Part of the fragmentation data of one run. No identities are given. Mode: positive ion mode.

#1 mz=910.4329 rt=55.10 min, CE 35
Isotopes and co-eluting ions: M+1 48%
894.515 = 20 | 889.479 = 16 | 856.800 = 8 | 836.135 = 6 | 798.597 = 6 | 735.201 = 17 | 714.528 = 10 | 634.185 = 100 | 633.289 = 75 | 632.305 = 30 | 606.387 = 13 | 605.521 = 22 | 541.142 = 39 | 540.312 = 44 | 539.412 = 29 | 470.033 = 8 | 443.065 = 6 | 426.460 = 6

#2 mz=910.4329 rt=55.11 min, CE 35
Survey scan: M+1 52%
892.850 = 5 | 653.503 = 4 | 652.412 = 3 | 633.209 = 68 | 632.172 = 100 | 605.150 = 13 | 604.219 = 23 | 540.298 = 29 | 539.261 = 50 | 469.229 = 9 | 279.097 = 7

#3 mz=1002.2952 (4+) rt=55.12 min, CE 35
1997.657 = 4 | 1996.363 = 4 | 1994.376 = 100 | 1993.196 = 4 | 1992.517 = 8 | 1990.995 = 10 | 1959.599 = 3

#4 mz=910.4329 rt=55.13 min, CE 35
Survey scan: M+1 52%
887.552 = 6 | 882.485 = 8 | 810.304 = 4 | 654.595 = 11 | 634.363 = 100 | 633.378 = 32 | 632.203 = 9 | 605.320 = 24 | 541.153 = 52 | 540.247 = 14 | 538.939 = 6 | 469.036 = 5 | 346.074 = 12 | 280.072 = 7 | 278.852 = 31

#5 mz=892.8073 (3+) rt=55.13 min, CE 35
1993.658 = 47 | 1985.291 = 75 | 1981.587 = 26 | 1978.932 = 41 | 1975.259 = 73 | 1964.709 = 25 | 1960.484 = 29 | 1958.581 = 27 | 1950.782 = 100 | 1942.620 = 24 | 1939.526 = 23 | 1879.736 = 54 | 1256.007 = 33 | 1206.553 = 22 | 1093.726 = 39 | 971.746 = 27 | 935.972 = 26 | 837.853 = 43

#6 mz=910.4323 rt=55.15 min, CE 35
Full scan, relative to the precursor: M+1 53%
894.628 = 8 | 879.201 = 10 | 865.903 = 7 | 850.116 = 6 | 654.472 = 10 | 634.251 = 100 | 633.606 = 45 | 632.053 = 13 | 606.341 = 20 | 605.061 = 28 | 541.394 = 40 | 540.572 = 46 | 539.164 = 10 | 469.073 = 15 | 442.082 = 5 | 360.264 = 20 | 279.311 = 11 | 260.857 = 9

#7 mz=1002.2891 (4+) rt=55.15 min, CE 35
1999.063 = 11 | 1997.886 = 17 | 1993.477 = 14 | 1987.093 = 8 | 1985.227 = 100 | 1972.877 = 10 | 1972.102 = 18 | 1970.649 = 19 | 1968.200 = 46 | 1964.583 = 8 | 1963.407 = 33 | 1955.294 = 25 | 1947.843 = 8 | 1929.425 = 24 | 1922.669 = 12 | 1914.552 = 39 | 1893.492 = 11 | 1839.158 = 16

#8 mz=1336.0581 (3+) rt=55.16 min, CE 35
1999.799 = 6 | 1990.882 = 46 | 1988.143 = 12 | 1985.582 = 39 | 1978.987 = 15 | 1971.702 = 11 | 1969.586 = 9 | 1959.210 = 8 | 1956.049 = 15 | 1946.374 = 100 | 1945.652 = 5 | 1925.319 = 34 | 1917.105 = 7 | 1913.871 = 5 | 1894.322 = 9 | 1890.751 = 14 | 1861.870 = 6 | 1792.636 = 34

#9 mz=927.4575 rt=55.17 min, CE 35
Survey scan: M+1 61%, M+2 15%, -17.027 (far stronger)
909.297 = 72 | 662.465 = 64 | 486.829 = 100 | 391.229 = 55 | 375.362 = 49

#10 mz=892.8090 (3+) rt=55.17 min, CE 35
1999.796 = 17 | 1996.302 = 17 | 1984.719 = 19 | 1981.206 = 19 | 1970.355 = 25 | 1968.121 = 34 | 1964.853 = 35 | 1952.072 = 14 | 1914.153 = 25 | 1905.662 = 100 | 1891.317 = 43 | 1869.443 = 25 | 1863.101 = 15 | 1207.269 = 16 | 1093.973 = 16 | 971.577 = 14 | 936.076 = 14 | 837.966 = 24

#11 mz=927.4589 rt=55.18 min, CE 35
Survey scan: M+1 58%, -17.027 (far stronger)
906.590 = 99 | 818.395 = 71 | 764.552 = 52 | 444.214 = 100 | 381.700 = 20 | 355.413 = 31

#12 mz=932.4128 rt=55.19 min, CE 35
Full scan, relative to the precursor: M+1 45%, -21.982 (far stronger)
770.408 = 16 | 769.442 = 100 | 707.835 = 3 | 672.473 = 11 | 654.447 = 4 | 627.161 = 4 | 626.318 = 7 | 561.431 = 12

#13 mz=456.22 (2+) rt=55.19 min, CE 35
730.431 = 3 | 729.196 = 4 | 653.338 = 6 | 652.354 = 9 | 632.264 = 6 | 540.354 = 23 | 539.241 = 100 | 469.371 = 7 | 446.663 = 4 | 442.252 = 16 | 438.231 = 4 | 433.008 = 10 | 373.095 = 8 | 372.057 = 42 | 344.089 = 13 | 279.262 = 8 | 258.889 = 8

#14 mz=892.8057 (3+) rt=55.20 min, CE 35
1999.998 = 8 | 1996.455 = 10 | 1992.233 = 91 | 1989.386 = 21 | 1984.483 = 8 | 1983.230 = 7 | 1978.668 = 7 | 1973.938 = 7 | 1962.386 = 100 | 1956.186 = 21 | 1953.708 = 11 | 1948.055 = 9 | 1931.551 = 10 | 1924.784 = 7 | 1923.046 = 5 | 1917.009 = 14 | 1908.061 = 7 | 1804.479 = 14

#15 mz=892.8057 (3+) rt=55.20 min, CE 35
1998.377 = 15 | 1997.497 = 100 | 1989.716 = 10 | 1985.139 = 11 | 1978.861 = 6 | 1976.998 = 23 | 1964.050 = 16 | 1949.346 = 8 | 1945.566 = 7 | 1929.898 = 12 | 1908.402 = 9 | 1803.245 = 18 | 1256.615 = 7 | 1206.753 = 10 | 1093.472 = 13 | 971.425 = 6 | 935.996 = 7 | 837.763 = 12

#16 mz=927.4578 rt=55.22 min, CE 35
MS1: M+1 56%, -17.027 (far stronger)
911.807 = 45 | 890.763 = 50 | 888.703 = 42 | 872.638 = 19 | 865.474 = 86 | 800.853 = 43 | 769.040 = 56 | 643.564 = 100

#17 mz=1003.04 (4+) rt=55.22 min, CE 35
1996.376 = 100 | 1984.101 = 7 | 1983.376 = 9 | 1980.572 = 26 | 1979.155 = 4 | 1977.045 = 8 | 1973.434 = 11 | 1967.247 = 42 | 1964.817 = 8 | 1960.093 = 15 | 1951.328 = 4 | 1944.923 = 5 | 1940.848 = 35 | 1933.863 = 5 | 1911.588 = 29 | 1903.792 = 10 | 1877.802 = 3 | 1864.935 = 3

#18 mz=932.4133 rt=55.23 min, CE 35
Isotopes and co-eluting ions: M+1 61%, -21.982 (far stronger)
770.542 = 6 | 769.450 = 100 | 672.512 = 8 | 654.226 = 4 | 626.379 = 8 | 561.400 = 4

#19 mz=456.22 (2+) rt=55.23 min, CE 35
729.621 = 4 | 653.359 = 6 | 652.352 = 19 | 632.390 = 6 | 540.333 = 22 | 539.267 = 100 | 521.302 = 4 | 469.290 = 4 | 443.368 = 3 | 442.305 = 18 | 432.817 = 4 | 373.162 = 7 | 372.110 = 35 | 343.839 = 7 | 279.123 = 7 | 258.870 = 6 | 231.035 = 4

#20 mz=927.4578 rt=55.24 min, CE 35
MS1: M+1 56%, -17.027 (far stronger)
911.279 = 28 | 907.256 = 24 | 888.586 = 100 | 879.255 = 48 | 876.373 = 79 | 811.880 = 50 | 780.460 = 40 | 760.560 = 14 | 740.114 = 28 | 607.362 = 14 | 528.524 = 22 | 518.629 = 37 | 453.526 = 40 | 401.204 = 31

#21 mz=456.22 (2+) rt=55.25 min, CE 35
729.629 = 3 | 653.295 = 5 | 652.441 = 8 | 632.340 = 7 | 540.306 = 21 | 539.289 = 100 | 521.166 = 4 | 469.101 = 7 | 446.686 = 7 | 442.230 = 20 | 432.908 = 7 | 372.960 = 4 | 372.050 = 36 | 343.935 = 7 | 279.135 = 9 | 259.015 = 6

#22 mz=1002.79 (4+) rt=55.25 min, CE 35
1995.209 = 18 | 1992.807 = 19 | 1987.167 = 28 | 1982.760 = 17 | 1981.710 = 54 | 1974.387 = 20 | 1969.581 = 100 | 1965.555 = 24 | 1962.882 = 20 | 1951.275 = 27 | 1950.055 = 96 | 1945.177 = 13 | 1938.779 = 19 | 1927.843 = 36 | 1925.253 = 14 | 1920.095 = 18 | 1907.916 = 12 | 1884.277 = 20

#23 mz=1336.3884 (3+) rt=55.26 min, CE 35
1999.614 = 15 | 1998.853 = 33 | 1996.726 = 9 | 1991.042 = 100 | 1988.586 = 10 | 1984.641 = 11 | 1973.588 = 11 | 1971.074 = 12 | 1959.579 = 14 | 1954.859 = 6 | 1946.688 = 25 | 1944.886 = 8 | 1943.812 = 7 | 1941.072 = 15 | 1895.912 = 8 | 1883.584 = 14 | 1880.558 = 12 | 1824.558 = 6

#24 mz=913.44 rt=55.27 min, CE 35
896.810 = 29 | 893.784 = 65 | 817.459 = 8 | 653.366 = 31 | 634.173 = 45 | 633.205 = 100 | 574.203 = 27 | 541.409 = 15 | 413.676 = 9 | 344.356 = 24 | 280.973 = 14 | 280.231 = 27

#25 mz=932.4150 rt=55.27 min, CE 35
770.520 = 11 | 769.478 = 100 | 751.409 = 8 | 674.447 = 5 | 672.547 = 8 | 654.296 = 5 | 626.418 = 13 | 561.375 = 11 | 398.273 = 4

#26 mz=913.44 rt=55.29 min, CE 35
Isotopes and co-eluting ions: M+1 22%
896.486 = 74 | 877.797 = 68 | 869.900 = 58 | 768.063 = 13 | 634.882 = 35 | 634.272 = 65 | 633.413 = 96 | 632.060 = 100 | 607.116 = 71 | 540.321 = 19 | 372.234 = 49 | 256.001 = 49

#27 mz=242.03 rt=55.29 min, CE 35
224.983 = 4 | 224.007 = 33 | 220.991 = 7 | 212.077 = 4 | 206.061 = 5 | 205.102 = 3 | 200.882 = 100 | 196.188 = 15 | 190.953 = 5 | 133.898 = 5 | 125.890 = 3

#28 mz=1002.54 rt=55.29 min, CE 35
992.749 = 100 | 984.134 = 79 | 975.547 = 22 | 974.416 = 65 | 920.676 = 10 | 631.080 = 37 | 626.320 = 19 | 607.130 = 12 | 271.762 = 25

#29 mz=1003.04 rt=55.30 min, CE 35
985.766 = 100 | 984.034 = 28 | 967.110 = 19 | 965.272 = 33 | 964.289 = 23 | 959.577 = 48 | 806.922 = 19 | 777.368 = 21

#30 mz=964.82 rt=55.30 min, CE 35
947.656 = 27 | 920.434 = 28 | 902.700 = 26 | 849.396 = 30 | 808.914 = 36 | 707.299 = 26 | 706.383 = 23 | 686.316 = 76 | 662.268 = 37 | 659.465 = 100 | 658.354 = 82 | 634.804 = 30 | 604.477 = 28 | 593.063 = 44 | 565.367 = 31 | 492.491 = 42 | 428.191 = 71 | 401.008 = 26

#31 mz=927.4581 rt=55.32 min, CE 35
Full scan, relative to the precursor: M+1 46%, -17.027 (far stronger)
919.799 = 62 | 753.448 = 11 | 752.722 = 100 | 720.362 = 24 | 655.790 = 9 | 382.198 = 20 | 333.163 = 12

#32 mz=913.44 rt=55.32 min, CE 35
856.141 = 26 | 774.185 = 7 | 654.417 = 10 | 646.791 = 11 | 635.278 = 56 | 634.400 = 100 | 633.410 = 41 | 632.237 = 21 | 607.276 = 36 | 606.382 = 7 | 605.595 = 18 | 550.747 = 26 | 542.445 = 41 | 541.276 = 55 | 540.108 = 9 | 535.762 = 14 | 470.978 = 7 | 469.213 = 11

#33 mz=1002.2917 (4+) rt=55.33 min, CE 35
1998.440 = 15 | 1996.674 = 18 | 1995.680 = 68 | 1993.559 = 11 | 1991.913 = 12 | 1990.585 = 15 | 1986.461 = 22 | 1980.094 = 28 | 1970.497 = 11 | 1968.241 = 16 | 1961.712 = 74 | 1954.078 = 44 | 1945.177 = 33 | 1940.776 = 100 | 1937.097 = 69 | 1882.309 = 14 | 1867.477 = 19 | 1858.680 = 9

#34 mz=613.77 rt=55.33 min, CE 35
596.301 = 8 | 594.746 = 84 | 588.406 = 100 | 579.561 = 13 | 578.541 = 12 | 554.870 = 100 | 551.660 = 38 | 542.146 = 90 | 522.903 = 42 | 507.468 = 44 | 488.086 = 65 | 483.948 = 57 | 434.221 = 44 | 420.969 = 72 | 390.813 = 77 | 358.107 = 68 | 295.015 = 26

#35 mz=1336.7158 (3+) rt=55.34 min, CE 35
1999.284 = 6 | 1995.018 = 9 | 1994.180 = 9 | 1993.232 = 12 | 1989.010 = 6 | 1981.812 = 8 | 1978.891 = 100 | 1974.462 = 25 | 1972.830 = 5 | 1965.036 = 8 | 1946.216 = 55 | 1945.287 = 11 | 1931.716 = 8 | 1917.514 = 24 | 1907.957 = 10 | 1891.516 = 20 | 1880.113 = 34 | 1826.218 = 5

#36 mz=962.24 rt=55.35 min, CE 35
918.934 = 23 | 915.867 = 32 | 876.420 = 63 | 860.253 = 43 | 856.099 = 21 | 854.053 = 100 | 852.831 = 55 | 704.345 = 21 | 703.298 = 33 | 684.302 = 34 | 656.377 = 22 | 566.186 = 26 | 443.420 = 20

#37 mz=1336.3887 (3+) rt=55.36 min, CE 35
1999.841 = 17 | 1997.623 = 22 | 1992.881 = 7 | 1991.312 = 7 | 1986.448 = 57 | 1984.761 = 21 | 1983.389 = 11 | 1982.553 = 11 | 1978.507 = 77 | 1975.530 = 7 | 1971.174 = 9 | 1958.425 = 28 | 1957.323 = 49 | 1949.982 = 15 | 1934.978 = 9 | 1933.598 = 18 | 1924.384 = 100 | 1921.361 = 12

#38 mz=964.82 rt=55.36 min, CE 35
948.933 = 32 | 947.471 = 27 | 921.955 = 24 | 909.515 = 22 | 755.866 = 25 | 731.733 = 16 | 706.472 = 70 | 689.333 = 11 | 687.459 = 23 | 686.371 = 100 | 678.446 = 15 | 660.549 = 12 | 659.247 = 12 | 658.418 = 67 | 593.214 = 23 | 565.368 = 16 | 543.428 = 15 | 428.151 = 29

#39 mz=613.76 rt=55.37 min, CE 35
543.745 = 100 | 493.118 = 56 | 461.363 = 40 | 165.780 = 32

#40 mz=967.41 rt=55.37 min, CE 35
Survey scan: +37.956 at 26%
949.197 = 38 | 938.534 = 100 | 918.211 = 40 | 917.336 = 26 | 913.503 = 88 | 803.565 = 15 | 765.562 = 17 | 711.849 = 52 | 661.235 = 28 | 653.318 = 18 | 401.237 = 32

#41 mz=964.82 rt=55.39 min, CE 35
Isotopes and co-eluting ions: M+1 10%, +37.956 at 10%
950.975 = 17 | 949.963 = 14 | 949.147 = 58 | 946.335 = 13 | 937.049 = 100 | 935.975 = 39 | 921.516 = 19 | 920.397 = 51 | 919.735 = 41 | 915.117 = 33 | 905.018 = 15 | 755.169 = 13 | 706.326 = 63 | 687.296 = 25 | 686.336 = 39 | 658.546 = 76 | 429.469 = 11 | 400.821 = 19

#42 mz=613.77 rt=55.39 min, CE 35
603.456 = 75 | 595.262 = 58 | 577.980 = 53 | 575.035 = 22 | 570.573 = 94 | 567.383 = 100 | 565.036 = 48 | 554.453 = 59 | 550.803 = 52 | 519.411 = 58 | 513.284 = 39 | 498.870 = 43 | 497.441 = 26 | 483.076 = 78 | 469.463 = 26 | 451.794 = 98 | 326.917 = 24 | 269.265 = 50

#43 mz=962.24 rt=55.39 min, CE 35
959.792 = 98 | 953.902 = 34 | 944.304 = 23 | 880.716 = 23 | 856.121 = 100 | 683.978 = 52 | 680.807 = 75

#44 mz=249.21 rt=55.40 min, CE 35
230.982 = 15 | 175.152 = 8 | 172.937 = 100 | 168.089 = 4 | 116.996 = 8

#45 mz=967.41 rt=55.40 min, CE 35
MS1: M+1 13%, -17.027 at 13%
938.622 = 72 | 909.768 = 71 | 905.654 = 100 | 904.270 = 8 | 794.012 = 20 | 778.535 = 8 | 567.451 = 33 | 405.177 = 9

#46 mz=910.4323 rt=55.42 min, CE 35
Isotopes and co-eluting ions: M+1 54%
892.433 = 5 | 801.396 = 3 | 652.494 = 4 | 632.263 = 100 | 604.427 = 12 | 603.818 = 5 | 539.197 = 59 | 469.018 = 7 | 279.144 = 8

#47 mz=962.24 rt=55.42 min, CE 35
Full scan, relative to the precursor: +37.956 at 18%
948.794 = 25 | 933.501 = 20 | 931.960 = 79 | 886.488 = 30 | 885.884 = 11 | 876.892 = 44 | 868.339 = 34 | 861.583 = 51 | 711.475 = 100 | 656.586 = 42 | 617.515 = 32 | 568.778 = 81 | 363.207 = 16 | 291.945 = 52 | 280.156 = 15

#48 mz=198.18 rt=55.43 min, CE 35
181.122 = 10 | 179.950 = 100 | 163.120 = 34 | 156.153 = 13 | 153.141 = 12 | 151.056 = 12 | 138.155 = 20 | 128.027 = 16 | 124.847 = 11 | 120.941 = 34 | 113.868 = 34 | 112.033 = 13 | 107.001 = 58 | 96.928 = 39 | 94.964 = 45 | 93.083 = 20 | 82.962 = 87 | 70.925 = 11

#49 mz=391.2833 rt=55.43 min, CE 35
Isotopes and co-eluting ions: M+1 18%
375.100 = 40 | 361.101 = 40 | 356.938 = 71 | 343.202 = 37 | 329.107 = 38 | 325.304 = 31 | 295.333 = 28 | 289.213 = 26 | 279.997 = 57 | 278.935 = 37 | 261.854 = 32 | 197.044 = 40 | 189.057 = 17 | 176.836 = 17 | 166.811 = 16 | 151.018 = 31 | 150.172 = 37 | 148.942 = 100

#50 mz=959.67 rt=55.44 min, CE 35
936.837 = 38 | 930.055 = 36 | 846.625 = 22 | 841.634 = 19 | 832.247 = 66 | 806.584 = 18 | 731.544 = 19 | 625.615 = 56 | 572.725 = 100

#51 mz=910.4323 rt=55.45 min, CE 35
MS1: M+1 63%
632.239 = 100 | 604.302 = 22 | 539.237 = 57 | 469.126 = 9 | 279.007 = 7

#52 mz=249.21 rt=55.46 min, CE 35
231.084 = 50 | 204.061 = 3 | 202.824 = 6 | 192.878 = 8 | 191.164 = 6 | 179.084 = 3 | 175.130 = 3 | 172.997 = 100 | 159.873 = 3 | 116.926 = 4 | 100.884 = 3

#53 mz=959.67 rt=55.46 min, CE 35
926.926 = 100 | 923.184 = 29 | 913.156 = 31 | 911.140 = 65 | 898.728 = 17 | 889.339 = 20 | 856.723 = 73 | 809.817 = 57 | 673.644 = 19

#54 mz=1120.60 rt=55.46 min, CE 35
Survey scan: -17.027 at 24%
1074.456 = 81 | 923.129 = 100 | 371.567 = 68 | 317.034 = 87

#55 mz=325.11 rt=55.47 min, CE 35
307.199 = 15 | 288.923 = 7 | 269.148 = 41 | 268.174 = 100 | 212.138 = 8

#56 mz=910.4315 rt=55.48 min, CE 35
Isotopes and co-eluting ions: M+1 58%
878.837 = 5 | 849.940 = 4 | 632.188 = 100 | 604.190 = 31 | 539.291 = 87 | 469.300 = 13 | 279.093 = 9

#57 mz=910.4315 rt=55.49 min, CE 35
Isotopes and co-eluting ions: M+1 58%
892.993 = 7 | 857.370 = 7 | 846.782 = 6 | 806.258 = 3 | 729.478 = 5 | 725.683 = 8 | 633.286 = 100 | 632.136 = 77 | 605.088 = 39 | 604.312 = 9 | 540.328 = 37 | 539.327 = 46 | 470.030 = 5 | 469.265 = 11 | 280.332 = 5 | 279.187 = 4

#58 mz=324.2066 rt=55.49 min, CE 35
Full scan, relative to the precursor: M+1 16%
268.137 = 100

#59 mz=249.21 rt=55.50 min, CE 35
230.969 = 40 | 213.081 = 4 | 203.153 = 9 | 191.064 = 5 | 188.966 = 3 | 174.875 = 14 | 172.979 = 100 | 147.087 = 4 | 116.928 = 10 | 114.932 = 20 | 114.148 = 4

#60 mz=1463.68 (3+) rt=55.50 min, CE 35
1997.025 = 70 | 1993.668 = 32 | 1992.430 = 21 | 1989.274 = 57 | 1986.348 = 89 | 1984.953 = 69 | 1981.287 = 21 | 1974.640 = 30 | 1966.379 = 26 | 1965.227 = 35 | 1962.074 = 100 | 1952.335 = 32 | 1941.734 = 23 | 1933.278 = 34 | 1930.750 = 48 | 1921.328 = 19 | 1858.298 = 18 | 1796.038 = 20

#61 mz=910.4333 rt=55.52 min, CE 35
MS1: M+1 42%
829.245 = 33 | 633.358 = 100 | 605.377 = 26 | 540.330 = 46 | 539.516 = 12 | 470.348 = 32 | 352.367 = 54

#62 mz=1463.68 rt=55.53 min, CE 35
1445.657 = 5 | 1415.594 = 20 | 1413.791 = 64 | 1363.878 = 10 | 1360.900 = 89 | 1348.958 = 10 | 1342.190 = 9 | 1312.889 = 100 | 1204.858 = 8 | 1039.453 = 18 | 991.646 = 8 | 983.416 = 6 | 790.578 = 23 | 771.853 = 8 | 711.532 = 11

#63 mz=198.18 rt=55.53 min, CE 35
181.040 = 25 | 180.108 = 100 | 157.101 = 8 | 152.003 = 27 | 139.132 = 34 | 135.173 = 39 | 128.137 = 41 | 124.999 = 39 | 120.908 = 57 | 106.958 = 12 | 97.042 = 60 | 95.022 = 8 | 92.982 = 17 | 85.935 = 19 | 82.997 = 57 | 80.871 = 19 | 79.108 = 20 | 66.884 = 8

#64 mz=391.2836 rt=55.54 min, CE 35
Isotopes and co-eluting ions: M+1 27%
375.042 = 31 | 374.382 = 90 | 329.395 = 45 | 325.156 = 22 | 324.064 = 27 | 280.082 = 19 | 260.726 = 38 | 260.112 = 100 | 242.119 = 49 | 228.908 = 41 | 214.899 = 21 | 196.994 = 55 | 167.013 = 62 | 155.143 = 29 | 151.050 = 27

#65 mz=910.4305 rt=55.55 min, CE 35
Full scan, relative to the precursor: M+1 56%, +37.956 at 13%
892.685 = 19 | 868.961 = 4 | 754.877 = 14 | 693.849 = 100 | 669.455 = 11 | 633.025 = 28 | 631.987 = 4 | 604.975 = 8 | 604.020 = 5 | 581.973 = 16 | 540.533 = 16 | 539.328 = 14 | 469.424 = 4

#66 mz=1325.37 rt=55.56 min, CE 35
1153.959 = 100

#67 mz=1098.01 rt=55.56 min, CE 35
1052.290 = 100 | 1021.296 = 22 | 900.625 = 44 | 894.424 = 43 | 509.303 = 31

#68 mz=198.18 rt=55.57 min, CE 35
179.992 = 100 | 169.998 = 14 | 157.035 = 14 | 156.174 = 39 | 138.015 = 20 | 123.129 = 21 | 121.028 = 68 | 119.068 = 15 | 114.082 = 35 | 111.042 = 24 | 107.054 = 32 | 99.952 = 31 | 96.905 = 70 | 95.019 = 19 | 93.102 = 37 | 82.911 = 32 | 80.897 = 31 | 78.949 = 21

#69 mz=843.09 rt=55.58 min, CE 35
824.986 = 42 | 807.386 = 68 | 772.549 = 100 | 744.136 = 20 | 608.105 = 35 | 436.689 = 17 | 333.137 = 36

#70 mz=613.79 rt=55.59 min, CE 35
595.144 = 100 | 567.065 = 42 | 550.539 = 51 | 547.341 = 60 | 536.904 = 30 | 534.642 = 24 | 533.141 = 56 | 455.366 = 43 | 443.202 = 57 | 441.494 = 47 | 433.746 = 54 | 410.174 = 72 | 395.379 = 59 | 368.923 = 31 | 353.139 = 63 | 251.300 = 34 | 249.893 = 23 | 198.960 = 21

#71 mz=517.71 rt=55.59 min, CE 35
509.726 = 100 | 499.482 = 46 | 486.217 = 12 | 479.864 = 83 | 233.060 = 50

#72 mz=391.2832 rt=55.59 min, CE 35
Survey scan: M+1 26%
374.451 = 100 | 356.973 = 60 | 356.060 = 15 | 345.379 = 22 | 342.950 = 34 | 339.320 = 25 | 329.091 = 15 | 325.180 = 34 | 310.679 = 13 | 279.928 = 54 | 279.051 = 16 | 261.711 = 18 | 221.201 = 16 | 217.056 = 13 | 168.037 = 64 | 166.971 = 33 | 149.898 = 32 | 148.916 = 93

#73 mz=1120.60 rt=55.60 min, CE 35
1085.879 = 31 | 1075.168 = 95 | 1036.286 = 43 | 987.081 = 71 | 954.806 = 100 | 640.084 = 15 | 567.917 = 24

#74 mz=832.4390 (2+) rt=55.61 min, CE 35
1661.877 = 19 | 1657.434 = 18 | 1594.677 = 44 | 1557.389 = 13 | 1057.697 = 100 | 981.352 = 48 | 859.301 = 67 | 843.283 = 24 | 759.319 = 36 | 757.818 = 25 | 607.270 = 64

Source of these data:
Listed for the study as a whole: food metagenome, blank sample
Mass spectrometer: LTQ-FT (Thermo Fisher Scientific)
Sample: organism: food metagenome; food: Lactic acid bacteria beverages
Title: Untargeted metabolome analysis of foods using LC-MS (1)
